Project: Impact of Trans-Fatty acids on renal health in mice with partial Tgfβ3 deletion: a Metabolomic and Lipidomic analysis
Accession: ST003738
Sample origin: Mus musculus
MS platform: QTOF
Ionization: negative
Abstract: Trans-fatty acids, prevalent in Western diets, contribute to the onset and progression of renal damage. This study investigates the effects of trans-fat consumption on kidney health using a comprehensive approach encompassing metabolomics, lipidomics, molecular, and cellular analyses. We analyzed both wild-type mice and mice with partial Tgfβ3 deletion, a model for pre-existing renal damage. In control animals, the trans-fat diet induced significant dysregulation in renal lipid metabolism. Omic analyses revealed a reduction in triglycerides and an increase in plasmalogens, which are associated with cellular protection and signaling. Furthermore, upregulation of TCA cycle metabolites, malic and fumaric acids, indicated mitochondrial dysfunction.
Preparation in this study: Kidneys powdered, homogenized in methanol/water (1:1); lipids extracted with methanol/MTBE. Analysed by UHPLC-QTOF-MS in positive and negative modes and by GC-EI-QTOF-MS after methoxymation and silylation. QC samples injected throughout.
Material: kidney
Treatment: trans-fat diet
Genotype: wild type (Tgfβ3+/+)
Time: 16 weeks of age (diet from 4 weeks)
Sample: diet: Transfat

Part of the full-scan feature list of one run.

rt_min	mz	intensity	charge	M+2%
33.57	379.879	1.7e3	-	-
33.57	329.879	1.7e3	-	-
33.57	550.973	1.6e3	-	-
33.57	89.924	1.5e3	-	-
33.57	184.922	1.5e3	-	-
33.57	394.976	1.4e3	-	-
33.57	268.983	1.3e3	-	-
33.57	473.282	1.1e3	-	-
33.59	293.901	3.3e3	-	-
33.59	233.861	3.3e3	-	-
33.59	166.866	3.2e3	-	-
33.59	240.855	3.1e3	-	-
33.59	124.891	3.1e3	-	-
33.59	189.859	2.9e3	-	-
33.59	103.921	2.8e3	-	-
33.59	203.890	2.7e3	-	-
33.59	297.828	2.6e3	-	-
33.59	197.890	2.5e3	-	-
33.59	235.858	2.4e3	-	-
33.59	139.007	2.3e3	-	-
33.59	122.976	2.3e3	-	-
33.59	600.969	2.3e3	-	-
33.59	153.901	2.3e3	-	-
33.59	365.861	2.2e3	-	-
33.59	200.990	2.1e3	-	-
33.59	109.904	1.7e3	-	-
33.59	168.865	1.5e3	-	-
33.59	171.984	1.3e3	-	-
33.59	208.839	1.2e3	-	-
33.59	800.956	1.1e3	-	-
33.61	353.202	3.4e3	-	-
33.61	301.932	3.2e3	-	-
33.61	123.902	3.0e3	-	-
33.61	182.917	2.9e3	-	-
33.61	227.913	2.7e3	-	-
33.61	199.899	2.5e3	-	-
33.61	137.901	2.3e3	-	-
33.61	328.844	1.8e3	-	-
33.61	397.227	1.7e3	-	-
33.61	377.949	1.6e3	-	-
